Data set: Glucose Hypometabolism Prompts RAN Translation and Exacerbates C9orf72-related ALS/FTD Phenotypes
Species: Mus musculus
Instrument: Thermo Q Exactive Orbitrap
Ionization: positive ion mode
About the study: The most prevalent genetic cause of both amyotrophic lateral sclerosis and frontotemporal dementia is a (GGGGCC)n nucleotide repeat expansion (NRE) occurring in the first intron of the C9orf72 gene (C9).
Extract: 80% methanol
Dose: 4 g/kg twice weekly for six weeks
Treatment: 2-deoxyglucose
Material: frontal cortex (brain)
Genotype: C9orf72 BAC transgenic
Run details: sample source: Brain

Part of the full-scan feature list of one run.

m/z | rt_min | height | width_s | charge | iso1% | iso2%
491.155 | 11.12 | 1.6e6 | 12 | 1 | 18 | 5
163.132 | 11.16 | 3.9e6 | 8 | - | - | -
308.090 | 11.18 | 1.4e8 | 13 | 1 | 11 | 4
137.071 | 11.18 | 2.5e6 | 6 | - | - | -
615.173 | 11.18 | 2.3e6 | 11 | 1 | 23 | 10
130.159 | 11.18 | 1.4e6 | 14 | - | - | -
132.101 | 11.18 | 1.3e6 | 67 | - | - | -
519.177 | 11.18 | 6.6e5 | 14 | 1 | 25 | -
123.055 | 11.20 | 1.1e6 | 6 | - | - | -
179.048 | 11.20 | 9.9e5 | 14 | 1 | 7 | -
144.982 | 11.20 | 7.0e5 | 10 | - | - | -
84.044 | 11.24 | 8.6e5 | 5 | - | - | -
330.072 | 11.28 | 4.4e6 | 24 | 1 | 11 | 5
114.091 | 11.28 | 1.2e6 | 36 | - | - | -
84.044 | 11.30 | 4.4e6 | 5 | - | - | -
245.112 | 11.30 | 1.3e6 | 15 | 1 | 11 | -
136.061 | 11.30 | 1.0e6 | 87 | - | - | -
346.046 | 11.30 | 6.7e5 | 20 | - | - | -
83.060 | 11.32 | 2.9e6 | 11 | 1 | 6 | -
148.053 | 11.34 | 4.7e6 | 5 | - | - | -
148.051 | 11.34 | 1.4e6 | 8 | - | - | -
189.086 | 11.34 | 1.1e6 | 15 | 1 | 9 | -
148.049 | 11.34 | 9.9e5 | 6 | - | - | -
148.078 | 11.34 | 7.6e5 | 6 | - | - | -
148.073 | 11.34 | 6.3e5 | 11 | - | - | -
102.055 | 11.36 | 9.8e6 | 12 | 1 | 5 | 1
131.034 | 11.36 | 7.7e5 | 13 | - | - | -
148.060 | 11.38 | 7.2e8 | 12 | 1 | 6 | 1
130.050 | 11.38 | 7.1e7 | 13 | 1 | 5 | -
171.076 | 11.38 | 9.2e6 | 14 | 1 | 8 | -
149.057 | 11.38 | 2.8e6 | 14 | 1 | 4 | -
295.113 | 11.38 | 6.0e5 | 13 | 1 | 9 | -
148.055 | 11.42 | 3.3e6 | 15 | - | - | -
130.159 | 11.45 | 1.3e6 | 8 | - | - | -
144.982 | 11.47 | 1.0e6 | 16 | - | - | -
137.071 | 11.49 | 4.0e6 | 20 | - | - | -
489.113 | 11.49 | 3.6e6 | 12 | 1 | 15 | 3
104.070 | 11.49 | 3.3e6 | 59 | - | - | -
304.113 | 11.49 | 8.9e5 | 12 | 1 | 12 | -
81.045 | 11.49 | 8.8e5 | 104 | 1 | 6 | -
162.076 | 11.51 | 8.1e6 | 12 | 1 | 7 | -
144.065 | 11.51 | 9.5e5 | 8 | - | - | -
156.076 | 11.59 | 7.2e6 | 50 | - | - | -
102.055 | 11.59 | 2.4e6 | 5 | - | - | -
158.154 | 11.59 | 9.2e5 | 368 | 1 | 12 | -
134.044 | 11.61 | 7.5e7 | 11 | 1 | 0 | 1
212.094 | 11.61 | 1.5e7 | 44 | 1 | 7 | 4
135.048 | 11.61 | 4.2e6 | 11 | 1 | 2 | -
116.034 | 11.61 | 4.1e6 | 11 | 1 | 2 | -
88.039 | 11.61 | 4.1e6 | 11 | 1 | 3 | -
157.060 | 11.61 | 1.6e6 | 12 | 1 | 8 | -
74.023 | 11.61 | 7.9e5 | 9 | - | - | -
83.060 | 11.63 | 3.1e6 | 75 | - | - | -
175.071 | 11.63 | 2.1e6 | 11 | 1 | 7 | -
233.149 | 11.67 | 5.5e7 | 12 | 1 | 11 | 1
276.118 | 11.67 | 3.0e7 | 12 | 1 | 11 | 1
144.102 | 11.67 | 3.9e6 | 14 | 1 | 7 | -
231.097 | 11.67 | 2.6e6 | 13 | 1 | 11 | 1
102.055 | 11.67 | 1.2e6 | 8 | - | - | -
310.112 | 11.73 | 8.1e5 | 32 | 1 | 13 | -
205.081 | 11.75 | 4.3e6 | 8 | 1 | 7 | -
219.133 | 11.75 | 9.8e5 | 10 | 1 | 9 | -
275.052 | 11.75 | 8.6e5 | 11 | 1 | 8 | -
260.196 | 11.77 | 6.3e6 | 17 | 1 | 12 | 1
212.052 | 11.77 | 1.7e6 | 11 | 1 | 8 | -
256.092 | 11.79 | 2.6e6 | 11 | 1 | 12 | -
234.076 | 11.79 | 8.7e5 | 16 | 1 | 8 | 5
190.070 | 11.81 | 2.9e6 | 11 | 1 | 8 | -
142.026 | 11.83 | 4.3e7 | 13 | 1 | 0 | 1
283.044 | 11.83 | 4.6e6 | 11 | 1 | 3 | 2
424.063 | 11.83 | 9.1e5 | 10 | 1 | 7 | -
277.138 | 11.85 | 2.4e6 | 11 | 1 | 12 | -
380.122 | 11.85 | 1.0e6 | 12 | 1 | 12 | 4
143.029 | 11.85 | 9.9e5 | 12 | - | - | -
164.008 | 11.85 | 6.5e5 | 17 | - | - | -
271.103 | 11.87 | 8.6e5 | 12 | 1 | 11 | -
384.114 | 11.93 | 4.9e6 | 11 | 1 | 15 | 2
231.026 | 11.97 | 6.3e5 | 11 | 1 | 6 | -
247.128 | 11.99 | 1.6e6 | 12 | 1 | 11 | -
209.020 | 12.03 | 1.2e6 | 11 | 1 | 7 | -
220.081 | 12.03 | 6.7e5 | 27 | - | - | -
235.092 | 12.05 | 1.2e6 | 13 | 1 | 8 | -
191.010 | 12.05 | 8.8e5 | 12 | 1 | 6 | -
223.074 | 12.07 | 2.3e6 | 11 | 1 | 7 | 5
171.112 | 12.07 | 2.2e6 | 23 | - | - | -
560.077 | 12.07 | 1.8e6 | 12 | 1 | 18 | 4
116.034 | 12.07 | 6.4e5 | 12 | - | - | -
134.044 | 12.09 | 8.4e6 | 14 | 1 | 6 | 1
88.039 | 12.09 | 6.4e5 | 13 | - | - | -
176.055 | 12.11 | 2.5e7 | 12 | 1 | 7 | 1
158.044 | 12.11 | 4.4e6 | 11 | 1 | 6 | 1
239.063 | 12.11 | 2.4e6 | 11 | 1 | 8 | -
198.037 | 12.13 | 4.4e7 | 11 | 1 | 7 | 1
373.084 | 12.13 | 2.7e6 | 12 | 1 | 14 | 3
214.011 | 12.13 | 1.9e6 | 12 | 1 | 8 | 8
105.042 | 12.15 | 1.8e6 | 13 | 1 | 4 | -
325.042 | 12.17 | 1.1e6 | 12 | 1 | 10 | -
132.102 | 12.19 | 8.9e5 | 346 | - | - | -
242.641 | 12.21 | 7.8e5 | 19 | - | - | -
205.154 | 12.21 | 6.4e5 | 16 | 1 | 10 | -
233.112 | 12.23 | 7.4e6 | 11 | 1 | 10 | 1
428.035 | 12.25 | 3.0e6 | 12 | 1 | 10 | 3
335.073 | 12.27 | 6.6e5 | 11 | 1 | 11 | -
447.066 | 12.29 | 2.3e6 | 11 | 1 | 12 | 3
608.087 | 12.33 | 1.1e6 | 14 | 1 | 22 | 6
175.144 | 12.33 | 9.0e5 | 9 | 1 | 8 | -
244.092 | 12.33 | 6.3e5 | 12 | 1 | 11 | -
151.625 | 12.38 | 2.6e6 | 12 | 2 | 11 | -
349.053 | 12.40 | 5.0e6 | 11 | 1 | 10 | 2
137.045 | 12.42 | 1.2e6 | 12 | 1 | 6 | -
204.086 | 12.46 | 9.1e6 | 10 | 1 | 9 | 1
186.076 | 12.46 | 2.5e6 | 10 | 1 | 8 | -
138.055 | 12.46 | 1.1e6 | 10 | 1 | 7 | -
231.026 | 12.48 | 6.0e5 | 12 | 1 | 7 | -
144.982 | 12.50 | 1.8e6 | 15 | 1 | 5 | 43
248.052 | 12.52 | 7.2e5 | 14 | - | - | -
324.058 | 12.54 | 1.1e6 | 14 | 1 | 9 | -
83.060 | 12.67 | 2.1e6 | 5 | - | - | -
243.026 | 12.71 | 6.9e5 | 19 | 1 | 7 | -
255.097 | 12.73 | 6.8e5 | 31 | 1 | 11 | -
123.055 | 12.77 | 1.5e6 | 348 | - | - | -
103.086 | 12.77 | 7.7e5 | 24 | 1 | 5 | -
261.036 | 12.79 | 7.4e5 | 15 | 1 | 6 | -
114.091 | 12.86 | 1.5e6 | 171 | - | - | -
171.149 | 12.86 | 1.2e6 | 633 | - | - | -
273.036 | 12.88 | 8.1e5 | 12 | 1 | 9 | -
136.061 | 12.90 | 8.6e5 | 22 | - | - | -
437.132 | 12.92 | 6.7e5 | 13 | 1 | 16 | -
427.094 | 13.03 | 8.8e5 | 16 | 1 | 14 | 8
136.061 | 13.16 | 8.3e5 | 46 | - | - | -
189.159 | 13.25 | 1.7e7 | 17 | 1 | 9 | 1
364.064 | 13.29 | 8.1e6 | 14 | 1 | 10 | 2
152.056 | 13.29 | 5.8e5 | 14 | 1 | 6 | -
83.060 | 13.33 | 2.4e6 | 23 | - | - | -
171.149 | 13.35 | 1.0e6 | 38 | - | - | -
278.063 | 13.39 | 1.3e6 | 15 | 1 | 6 | 3
261.036 | 13.41 | 1.1e6 | 18 | 1 | 7 | 2
584.087 | 13.41 | 7.5e5 | 14 | 1 | 18 | 4
83.060 | 13.60 | 2.3e6 | 34 | - | - | -
277.102 | 13.62 | 2.2e7 | 13 | 1 | 11 | 2
130.159 | 13.69 | 1.6e6 | 137 | - | - | -
191.138 | 13.84 | 9.3e5 | 14 | 1 | 9 | -
613.157 | 13.86 | 2.2e6 | 12 | 1 | 23 | 9
83.060 | 14.14 | 1.9e6 | 6 | - | - | -
133.097 | 14.14 | 6.3e5 | 14 | 1 | 5 | -
238.037 | 14.14 | 5.9e5 | 10 | 1 | 8 | 5
161.128 | 14.16 | 2.4e6 | 9 | - | - | -
136.061 | 14.20 | 7.3e5 | 6 | - | - | -
336.139 | 14.20 | 6.0e5 | 12 | 1 | 14 | -
246.180 | 14.25 | 4.9e6 | 14 | 1 | 12 | 1
408.160 | 14.25 | 6.5e5 | 15 | - | - | -
287.086 | 14.27 | 6.1e5 | 10 | 1 | 13 | -
327.079 | 14.29 | 9.7e6 | 12 | 1 | 13 | 2
631.168 | 14.29 | 7.7e6 | 10 | 1 | 25 | 6
148.060 | 14.29 | 5.3e6 | 12 | 1 | 6 | 1
343.053 | 14.29 | 1.1e6 | 12 | 1 | 14 | 6
305.097 | 14.31 | 3.4e7 | 11 | 1 | 12 | 2
130.159 | 14.31 | 1.5e6 | 36 | - | - | -
83.060 | 14.37 | 2.0e6 | 8 | - | - | -
355.018 | 14.37 | 1.4e6 | 13 | 1 | 9 | -
136.061 | 14.37 | 7.1e5 | 18 | - | - | -
161.128 | 14.43 | 1.4e7 | 16 | 1 | 8 | -
144.102 | 14.43 | 1.9e6 | 16 | 1 | 7 | -
171.149 | 14.47 | 1.0e6 | 41 | - | - | -
136.061 | 14.56 | 7.1e5 | 9 | - | - | -
444.030 | 14.67 | 7.1e5 | 17 | 1 | 10 | 3
338.029 | 14.69 | 6.3e5 | 13 | 1 | 10 | 6
147.076 | 14.71 | 1.8e6 | 28 | - | - | -
144.982 | 14.76 | 8.7e5 | 13 | - | - | -
144.982 | 14.85 | 8.4e5 | 45 | - | - | -
136.061 | 15.00 | 7.3e5 | 16 | - | - | -
158.154 | 15.06 | 8.9e5 | 45 | - | - | -
136.061 | 15.09 | 7.3e5 | 10 | - | - | -
147.112 | 15.11 | 2.1e7 | 18 | 1 | 0 | -
130.086 | 15.11 | 3.5e6 | 18 | 1 | 6 | 1
148.116 | 15.11 | 1.4e6 | 18 | 1 | 2 | -
156.076 | 15.11 | 7.2e5 | 43 | 1 | 7 | -
358.199 | 15.13 | 6.2e5 | 13 | 1 | 13 | 4
147.076 | 15.19 | 1.1e6 | 10 | - | - | -
171.149 | 15.19 | 1.0e6 | 32 | - | - | -
181.028 | 15.25 | 7.3e5 | 283 | 1 | 7 | -
234.076 | 15.25 | 6.5e5 | 23 | 1 | 8 | 5
147.076 | 15.28 | 1.2e6 | 6 | - | - | -
215.016 | 15.28 | 7.6e5 | 13 | 1 | 7 | -
175.118 | 15.30 | 5.4e6 | 5 | - | - | -
136.061 | 15.34 | 7.1e5 | 11 | - | - | -
118.086 | 15.45 | 1.5e6 | 442 | - | - | -
136.061 | 15.45 | 7.2e5 | 9 | - | - | -
464.080 | 15.57 | 7.7e5 | 14 | 1 | 19 | 5
83.060 | 15.59 | 1.8e6 | 120 | - | - | -
175.118 | 15.61 | 6.9e7 | 21 | 1 | 7 | -
176.116 | 15.61 | 9.7e5 | 23 | 1 | 6 | 2
114.091 | 15.63 | 1.4e6 | 197 | - | - | -
136.061 | 15.65 | 7.1e5 | 41 | - | - | -
104.070 | 15.97 | 1.2e6 | 116 | - | - | -
112.087 | 15.97 | 6.9e5 | 267 | 1 | 6 | -
158.154 | 16.06 | 9.3e5 | 133 | - | - | -
171.149 | 16.28 | 1.0e6 | 45 | - | - | -
136.061 | 16.28 | 6.4e5 | 40 | - | - | -
130.159 | 16.30 | 1.6e6 | 123 | - | - | -
204.120 | 16.30 | 9.0e5 | 32 | 1 | 5 | -
175.119 | 16.65 | 2.6e6 | 23 | - | - | -
144.982 | 16.77 | 6.1e5 | 55 | - | - | -
130.159 | 16.90 | 1.6e6 | 54 | - | - | -
132.076 | 16.90 | 7.2e5 | 51 | - | - | -
171.149 | 16.99 | 9.7e5 | 34 | - | - | -
136.061 | 17.01 | 5.9e5 | 19 | - | - | -
105.042 | 17.08 | 7.2e5 | 109 | - | - | -
234.076 | 17.28 | 1.3e6 | 31 | - | - | -
163.132 | 17.44 | 5.4e6 | 370 | - | - | -
180.159 | 17.53 | 1.5e6 | 427 | - | - | -
123.079 | 29.16 | 3.7e6 | 4 | - | - | -
154.159 | 29.16 | 1.6e6 | 11 | - | - | -
